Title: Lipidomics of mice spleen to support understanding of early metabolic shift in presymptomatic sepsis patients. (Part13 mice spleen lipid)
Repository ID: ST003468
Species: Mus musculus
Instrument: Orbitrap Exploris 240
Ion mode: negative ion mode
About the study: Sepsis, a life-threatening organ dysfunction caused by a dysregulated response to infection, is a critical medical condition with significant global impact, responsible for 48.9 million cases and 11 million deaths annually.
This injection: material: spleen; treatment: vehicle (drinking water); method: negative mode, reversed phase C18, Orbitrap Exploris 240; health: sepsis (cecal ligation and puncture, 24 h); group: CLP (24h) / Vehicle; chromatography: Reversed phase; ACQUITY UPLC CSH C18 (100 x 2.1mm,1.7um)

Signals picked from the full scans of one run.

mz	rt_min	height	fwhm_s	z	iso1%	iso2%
1159.163	13.63	6.3e5	7	-	-	-
834.190	13.63	5.0e5	3	-	-	-
1326.196	13.63	4.8e5	21	-	-	-
1189.230	13.63	4.2e5	6	-	-	-
861.641	13.63	4.1e5	6	-	-	-
859.205	13.63	3.4e5	3	-	-	-
861.183	13.65	1.4e6	3	-	-	-
862.184	13.65	1.3e6	3	1	65	35
1272.208	13.65	1.2e6	6	1	116	-
899.646	13.65	1.0e6	5	1	53	-
789.144	13.65	5.6e5	2	-	-	-
567.088	13.65	3.8e5	6	-	-	-
891.195	13.65	3.8e5	2	-	-	-
1262.179	13.66	1.5e6	8	1	101	-
1009.131	13.66	6.8e5	6	1	79	72
730.576	13.66	5.2e5	3	1	42	-
889.197	13.66	4.5e5	3	-	-	-
821.630	13.66	2.8e5	3	-	-	-
1235.207	13.66	2.7e5	3	-	-	-
1271.217	13.66	2.5e5	3	-	-	-
1151.188	13.67	1.3e6	5	-	-	-
1265.160	13.67	1.2e6	6	1	66	29
1155.187	13.67	1.1e6	5	-	-	-
1181.194	13.67	6.4e5	5	1	58	58
1257.146	13.67	6.3e5	7	-	-	-
860.637	13.67	5.3e5	8	-	-	-
1080.188	13.67	2.2e5	4	-	-	-
657.511	13.67	1.7e5	3	-	-	-
1159.238	13.68	6.5e5	4	-	-	-
1216.136	13.68	2.4e5	3	-	-	-
1240.167	13.68	2.3e5	5	1	59	49
830.606	13.68	1.7e5	3	-	-	-
1129.262	13.68	1.6e5	3	-	-	-
1254.147	13.69	1.2e6	7	1	79	66
1160.238	13.69	9.2e5	3	-	-	-
1252.149	13.69	7.1e5	8	1	95	-
1164.211	13.69	4.5e5	4	-	-	-
1213.156	13.69	3.9e5	6	1	80	83
1293.169	13.69	3.4e5	6	1	50	-
1211.152	13.69	2.1e5	6	1	115	-
1306.207	13.69	2.0e5	14	-	-	-
1130.263	13.69	1.9e5	3	1	80	-
1277.098	13.70	1.3e6	6	1	112	-
235.926	13.70	4.3e5	16	-	-	-
1258.143	13.70	3.4e5	9	1	58	59
491.359	13.70	2.1e5	15	-	-	-
1326.107	13.70	1.9e5	4	1	84	-
780.591	13.71	8.1e5	5	1	50	13
754.576	13.71	3.8e5	4	1	52	-
886.653	13.71	2.9e5	6	1	73	-
1216.154	13.72	1.8e5	3	-	-	-
769.622	13.73	2.7e5	4	1	51	-
1253.068	13.73	2.3e5	6	1	72	-
210.950	13.73	2.0e5	14	-	-	-
1076.117	13.74	8.6e5	3	1	75	59
1065.222	13.74	8.4e5	3	1	97	83
1074.114	13.74	5.7e5	3	1	90	-
1084.147	13.74	4.5e5	4	-	-	-
1205.056	13.74	4.3e5	3	1	107	106
936.669	13.74	3.8e5	5	1	69	-
1295.109	13.74	3.0e5	5	1	82	106
1066.088	13.74	2.4e5	3	1	95	89
1251.068	13.74	2.2e5	5	-	-	-
1449.970	13.74	1.8e5	3	1	87	-
1064.091	13.74	1.7e5	3	-	-	-
1440.075	13.74	1.7e5	3	1	116	-
806.605	13.74	1.6e5	7	1	62	-
1057.245	13.74	1.6e5	4	-	-	-
1085.218	13.75	2.5e5	5	1	91	78
715.573	13.75	2.2e5	3	-	-	-
1040.122	13.76	1.0e6	4	1	81	107
977.230	13.76	6.1e5	5	-	-	-
978.230	13.76	6.1e5	4	1	80	43
861.184	13.76	5.2e5	4	1	88	84
661.110	13.76	4.4e5	4	-	-	-
662.110	13.76	3.2e5	4	1	63	-
1427.118	13.76	2.8e5	12	-	-	-
1250.112	13.76	2.7e5	7	1	65	-
1329.197	13.76	2.5e5	14	-	-	-
910.652	13.76	2.4e5	5	1	65	-
976.232	13.76	2.2e5	3	-	-	-
995.124	13.76	2.0e5	3	-	-	-
1337.066	13.76	1.8e5	4	1	106	-
256.955	13.76	1.6e5	14	-	-	-
1152.189	13.78	1.4e6	4	-	-	-
1154.189	13.78	1.3e6	5	-	-	-
1180.207	13.78	7.9e5	3	1	60	-
521.083	13.78	7.6e5	4	1	45	38
1050.150	13.78	6.2e5	5	1	90	93
964.210	13.78	5.1e5	4	-	-	-
1032.091	13.78	4.6e5	4	1	77	74
1030.092	13.78	3.6e5	4	1	80	-
1031.158	13.78	3.5e5	4	-	-	-
1074.169	13.78	2.5e5	3	-	-	-
1174.198	13.78	2.5e5	7	-	-	-
339.200	13.78	2.5e5	17	-	-	-
833.189	13.78	2.1e5	4	1	43	-
1242.075	13.78	1.9e5	5	-	-	-
288.936	13.78	1.8e5	15	-	-	-
1195.096	13.78	1.8e5	4	-	-	-
1184.203	13.78	1.7e5	5	-	-	-
1381.970	13.78	1.6e5	5	-	-	-
1156.185	13.79	6.5e5	5	-	-	-
1389.005	13.79	4.7e5	3	1	102	104
1223.125	13.79	4.3e5	4	1	49	-
1428.119	13.79	4.0e5	11	-	-	-
1388.001	13.79	2.9e5	3	-	-	-
1214.136	13.79	2.0e5	3	1	120	-
877.124	13.80	4.4e5	3	-	-	-
878.126	13.80	4.0e5	4	-	-	-
1077.187	13.80	3.5e5	4	1	81	-
1174.110	13.80	3.4e5	5	1	64	104
880.125	13.80	2.0e5	3	-	-	-
756.590	13.80	1.9e5	3	-	-	-
787.074	13.80	1.8e5	6	1	66	-
1341.067	13.80	1.7e5	9	1	68	-
1205.281	13.80	1.6e5	3	-	-	-
949.163	13.81	1.3e6	6	1	86	86
912.671	13.81	2.9e5	6	1	59	-
1075.188	13.81	2.6e5	6	1	82	-
219.845	13.81	2.4e5	14	-	-	-
1039.215	13.82	1.1e6	6	1	93	80
628.544	13.82	6.5e5	4	1	41	37
772.585	13.82	4.4e5	5	1	50	-
654.559	13.82	3.0e5	4	-	-	-
664.588	13.83	9.7e5	4	1	50	-
655.563	13.83	4.9e5	4	1	55	-
1323.104	13.83	3.4e5	5	1	117	96
706.560	13.83	2.7e5	3	-	-	-
1101.253	13.84	1.0e6	3	1	85	96
567.088	13.84	8.2e5	3	1	49	32
990.646	13.84	7.8e5	4	1	66	-
1009.130	13.84	4.8e5	5	1	86	108
1114.227	13.84	3.4e5	3	-	-	-
984.629	13.84	3.1e5	3	1	59	-
1058.633	13.84	2.6e5	3	-	-	-
1144.132	13.84	2.5e5	3	-	-	-
1398.033	13.84	2.3e5	8	1	116	-
938.631	13.84	2.2e5	3	-	-	-
997.075	13.84	1.8e5	5	1	57	-
732.576	13.84	1.7e5	3	-	-	-
1441.188	13.84	1.6e5	14	1	97	-
1330.036	13.84	1.6e5	5	-	-	-
871.662	13.85	1.5e6	4	1	55	16
859.690	13.85	1.3e6	5	1	48	20
1147.091	13.85	1.3e6	4	1	64	42
1145.090	13.85	9.7e5	4	1	115	-
461.116	13.85	8.2e5	3	-	-	-
803.106	13.85	6.7e5	3	1	64	68
1192.098	13.85	4.8e5	4	1	74	62
1102.183	13.85	4.4e5	5	-	-	-
1379.108	13.85	4.4e5	5	1	112	-
462.116	13.85	4.3e5	3	-	-	-
1011.201	13.85	4.2e5	3	-	-	-
1013.199	13.85	4.1e5	3	1	68	-
893.155	13.85	3.9e5	4	1	78	78
1038.234	13.85	3.9e5	3	-	-	-
912.623	13.85	3.7e5	4	1	73	57
1191.095	13.85	3.7e5	8	-	-	-
1037.235	13.85	3.7e5	3	-	-	-
1057.047	13.85	3.6e5	3	-	-	-
798.601	13.85	3.4e5	3	-	-	-
507.121	13.85	3.4e5	3	-	-	-
953.589	13.85	3.2e5	4	1	63	-
463.113	13.85	2.8e5	3	-	-	-
939.644	13.85	2.4e5	3	-	-	-
927.676	13.85	2.3e5	4	1	54	-
1415.160	13.85	2.3e5	6	-	-	-
1021.576	13.85	1.9e5	3	-	-	-
1125.211	13.85	1.8e5	5	1	105	88
1133.132	13.85	1.7e5	6	-	-	-
906.634	13.85	1.7e5	3	-	-	-
1249.215	13.86	1.1e6	5	1	74	59
527.447	13.86	9.1e5	4	1	39	-
1247.217	13.86	7.0e5	5	1	96	-
1163.220	13.86	5.3e5	4	1	55	-
1162.226	13.86	4.1e5	5	-	-	-
221.025	13.86	2.6e5	16	-	-	-
1384.875	13.86	1.9e5	3	-	-	-
514.893	13.86	1.6e5	16	-	-	-
896.643	13.87	9.1e5	4	1	49	-
818.628	13.87	9.1e5	4	1	62	46
1181.181	13.87	2.7e5	4	-	-	-
833.675	13.87	2.2e5	4	1	69	-
964.631	13.87	2.1e5	3	-	-	-
493.242	13.87	1.6e5	14	-	-	-
1279.298	13.87	1.6e5	3	1	80	-
1263.138	13.88	9.0e5	10	1	100	107
1156.185	13.88	4.3e5	3	-	-	-
1429.117	13.88	4.1e5	19	1	87	63
1379.221	13.88	2.8e5	15	1	93	-
848.614	13.88	2.8e5	3	-	-	-
1303.209	13.88	2.7e5	15	-	-	-
1474.123	13.88	2.0e5	9	1	76	76
299.002	13.88	1.7e5	7	-	-	-
1383.215	13.88	1.6e5	14	-	-	-
758.591	13.89	1.2e6	3	1	53	-
806.606	13.89	4.9e5	5	-	-	-
1305.210	13.89	2.0e5	5	-	-	-
704.584	13.89	1.7e5	3	-	-	-
822.600	13.90	2.6e5	5	-	-	-
1339.193	13.92	1.4e6	7	-	-	-
1337.196	13.92	1.2e6	8	-	-	-
1326.176	13.92	1.1e6	6	-	-	-
1341.192	13.92	6.3e5	6	-	-	-
1039.233	13.93	1.3e6	4	-	-	-
1037.236	13.93	1.2e6	4	1	88	-
1012.200	13.93	7.9e5	7	1	83	61
804.105	13.93	4.3e5	5	-	-	-
1350.220	13.93	3.7e5	5	-	-	-
201.071	13.93	3.5e5	5	-	-	-
1387.167	13.93	3.1e5	8	1	123	90
1361.292	13.93	3.0e5	3	-	-	-
951.233	13.94	1.5e6	4	1	79	76
1275.305	13.94	1.4e6	3	1	60	33
1248.499	13.94	1.1e6	3	-	-	-
203.074	13.94	9.2e5	3	-	-	-
1273.303	13.94	9.1e5	4	1	112	-
935.111	13.94	7.5e5	3	1	70	77
1248.463	13.94	7.0e5	3	-	-	-
1026.249	13.94	6.7e5	4	1	90	47
1262.286	13.94	5.8e5	6	-	-	-
1325.194	13.94	5.7e5	8	-	-	-
653.087	13.94	3.7e5	4	-	-	-
1281.291	13.94	3.7e5	6	-	-	-
1206.069	13.94	2.6e5	9	1	99	-
1175.263	13.94	2.2e5	5	-	-	-
1327.175	13.95	1.4e6	7	-	-	-
1347.228	13.95	9.6e5	5	1	92	-
1103.254	13.95	9.6e5	3	1	69	36
1101.187	13.95	9.0e5	5	-	-	-
1101.260	13.95	8.2e5	4	1	87	-
1011.199	13.95	7.4e5	11	-	-	-
1346.225	13.95	6.6e5	5	-	-	-
1364.145	13.95	3.4e5	5	1	82	-
1351.167	13.95	3.1e5	5	-	-	-
1382.218	13.95	2.7e5	14	-	-	-
1340.192	13.96	9.8e5	7	-	-	-
1336.197	13.97	1.1e6	8	-	-	-
671.099	13.97	4.6e5	6	1	67	-
1354.186	13.97	2.8e5	6	-	-	-
1380.221	13.97	2.3e5	13	-	-	-
1149.094	13.97	2.2e5	3	-	-	-
1313.178	13.98	3.0e5	7	-	-	-
1324.107	13.98	2.5e5	5	1	105	-
1279.299	13.98	2.2e5	3	-	-	-
1212.222	13.98	2.2e5	2	-	-	-
491.359	13.98	1.9e5	9	-	-	-
1015.202	13.98	1.9e5	7	-	-	-
1111.305	13.98	1.6e5	3	-	-	-
1277.100	13.99	1.5e6	7	1	121	-
1194.160	13.99	1.1e6	3	1	85	66
1183.268	13.99	8.3e5	3	1	106	-
1193.161	13.99	6.5e5	3	-	-	-
1202.195	13.99	5.1e5	3	-	-	-
1184.130	13.99	4.3e5	3	1	66	-
1303.212	13.99	2.6e5	13	1	105	80
1183.122	13.99	1.9e5	5	-	-	-
1133.132	13.99	1.8e5	5	-	-	-
1383.214	13.99	1.7e5	12	-	-	-
1381.219	14.00	3.2e5	9	-	-	-
806.606	14.01	4.4e5	4	1	55	-
1154.163	14.04	1.3e6	4	1	99	86
1125.208	14.04	7.9e5	5	1	101	106
995.076	14.04	5.9e5	6	1	75	76
1330.039	14.04	5.8e5	4	1	77	80
1328.041	14.04	3.8e5	3	1	86	-
1320.150	14.04	3.1e5	3	1	79	49
1233.266	14.04	2.6e5	4	-	-	-
1338.071	14.04	1.8e5	4	1	107	84
1291.163	14.04	1.8e5	10	-	-	-
1081.243	14.04	1.7e5	4	-	-	-
1083.240	14.04	1.6e5	3	1	79	-
1120.238	14.05	1.4e6	3	1	65	41
1144.133	14.05	1.1e6	4	1	104	-
748.135	14.05	4.6e5	5	-	-	-
1234.263	14.05	4.0e5	3	1	110	65
1114.228	14.06	3.8e5	6	-	-	-
637.589	14.06	2.9e5	5	-	-	-
856.687	14.06	2.6e5	4	-	-	-
1205.261	14.07	1.1e6	4	1	112	-
1210.258	14.07	4.0e5	3	-	-	-
219.845	14.08	1.6e5	7	-	-	-
720.371	14.09	4.3e5	3	1	39	-
710.631	14.09	1.9e5	5	1	70	-
1405.126	14.09	1.8e5	7	1	82	75
1214.128	14.10	3.9e5	6	1	116	-
1270.072	14.10	2.9e5	5	1	100	69
678.604	14.11	6.4e5	4	1	52	-
692.620	14.11	4.8e5	3	1	37	-
756.591	14.11	3.6e5	6	1	51	-
668.575	14.11	2.4e5	3	-	-	-
1268.069	14.11	2.1e5	7	1	108	-
1413.156	14.11	2.0e5	11	-	-	-
1278.300	14.11	1.7e5	3	1	120	79
808.621	14.11	1.6e5	7	-	-	-
1153.190	14.12	1.3e6	6	1	89	-
1229.204	14.12	1.2e6	6	1	98	97
1151.196	14.12	9.5e5	6	1	109	-
1156.184	14.12	5.1e5	4	-	-	-
1180.201	14.12	5.1e5	3	1	69	47
1149.147	14.12	4.8e5	3	-	-	-
1206.099	14.12	4.8e5	5	1	88	48
1204.098	14.12	3.8e5	6	1	99	-
935.111	14.12	3.6e5	10	1	79	98
1185.180	14.12	3.3e5	5	1	117	99
1140.110	14.12	2.5e5	3	1	89	73
1225.223	14.12	2.3e5	3	1	89	69
669.578	14.12	1.9e5	3	-	-	-
1150.139	14.13	7.9e5	3	-	-	-
1139.241	14.13	5.0e5	4	1	102	94
1371.160	14.13	4.4e5	20	-	-	-
1347.157	14.13	2.6e5	5	1	41	49
652.588	14.13	2.3e5	4	-	-	-
1344.162	14.13	2.3e5	5	-	-	-
1139.111	14.13	1.7e5	3	-	-	-
1330.176	14.14	1.7e5	3	-	-	-
832.645	14.16	3.8e5	3	1	49	54
910.660	14.16	3.5e5	4	1	60	-
389.076	14.16	2.8e5	7	-	-	-
1421.176	14.16	2.1e5	7	1	126	-
1243.238	14.17	8.6e5	3	1	76	60
1319.257	14.17	6.7e5	3	1	94	104
1241.237	14.17	5.1e5	3	1	117	-
995.077	14.17	4.7e5	4	1	73	89
1180.177	14.17	4.2e5	3	-	-	-
1372.172	14.17	3.7e5	7	1	67	53
1259.175	14.17	2.8e5	7	1	92	77
1361.208	14.17	2.7e5	4	-	-	-
611.133	14.17	2.5e5	7	-	-	-
1283.194	14.17	2.0e5	5	1	121	-
1071.167	14.17	1.8e5	11	-	-	-
1306.210	14.17	1.7e5	14	-	-	-
521.082	14.18	8.6e5	4	1	48	26
1143.206	14.18	4.7e5	3	-	-	-
1145.205	14.18	4.4e5	4	1	75	42
1432.132	14.18	1.7e5	13	-	-	-
1265.228	14.19	1.1e6	11	1	125	-
1147.094	14.19	8.3e5	5	1	61	39
1145.095	14.19	6.8e5	5	1	102	-
1192.101	14.19	2.9e5	6	1	84	-
888.669	14.19	2.9e5	5	1	55	-
1072.167	14.19	2.6e5	6	1	89	73
1191.101	14.19	2.2e5	8	-	-	-
596.101	14.19	2.0e5	6	-	-	-
806.607	14.19	1.9e5	3	-	-	-
1057.243	14.20	8.0e5	5	-	-	-
789.144	14.20	8.0e5	5	1	63	64
1101.190	14.20	6.7e5	8	1	72	36
304.914	14.20	5.3e5	33	-	-	-
1009.130	14.20	5.1e5	2	-	-	-
951.232	14.20	4.3e5	3	1	87	78
678.604	14.20	3.9e5	5	-	-	-
1424.247	14.20	3.3e5	5	-	-	-
203.074	14.20	2.8e5	5	-	-	-
248.900	14.20	1.9e5	6	-	-	-
241.056	14.21	1.5e6	4	-	-	-
1025.251	14.21	1.4e6	3	1	100	94
1348.324	14.21	1.2e6	4	1	99	77
1353.190	14.21	1.2e6	14	-	-	-
1347.323	14.21	8.9e5	4	-	-	-
298.046	14.21	8.7e5	3	-	-	-
1400.181	14.21	8.4e5	5	1	123	-
1099.272	14.21	7.7e5	3	1	94	84
1321.535	14.21	7.2e5	3	1	98	-
299.044	14.21	5.6e5	4	-	-	-
1414.153	14.21	5.4e5	4	1	121	-
1325.109	14.21	4.7e5	5	-	-	-
1428.116	14.21	3.7e5	25	-	-	-
1334.303	14.21	3.5e5	4	1	120	-
758.606	14.21	3.2e5	4	-	-	-
989.647	14.21	3.2e5	4	-	-	-
1356.295	14.21	3.2e5	3	-	-	-
679.607	14.21	3.1e5	3	-	-	-
1435.314	14.21	3.0e5	5	1	84	91
201.071	14.21	3.0e5	5	-	-	-
1431.121	14.21	2.8e5	32	1	84	-
330.838	14.21	2.3e5	3	-	-	-
1438.161	14.21	2.2e5	4	1	117	-
1434.318	14.21	2.0e5	3	-	-	-
805.194	14.21	1.9e5	3	-	-	-
330.588	14.21	1.7e5	3	-	-	-
203.087	14.22	9.7e5	4	-	-	-
1129.263	14.22	5.5e5	5	1	102	107
1041.214	14.22	2.9e5	5	-	-	-
950.164	14.22	2.5e5	5	1	84	-
927.678	14.23	1.2e6	5	1	46	22
461.116	14.23	6.8e5	7	1	46	25
445.084	14.23	6.3e5	3	1	47	-
995.665	14.23	5.1e5	4	1	63	-
1462.201	14.23	4.2e5	20	1	72	45
849.661	14.23	3.2e5	5	1	77	43
1063.651	14.23	2.6e5	4	1	87	-
1427.118	14.23	2.4e5	26	-	-	-
1474.124	14.23	2.4e5	8	1	106	81
1408.183	14.23	2.2e5	5	-	-	-
1039.217	14.23	2.2e5	12	1	98	-
876.681	14.23	1.9e5	4	-	-	-
1271.226	14.23	1.8e5	5	-	-	-
819.156	14.23	1.6e5	8	-	-	-
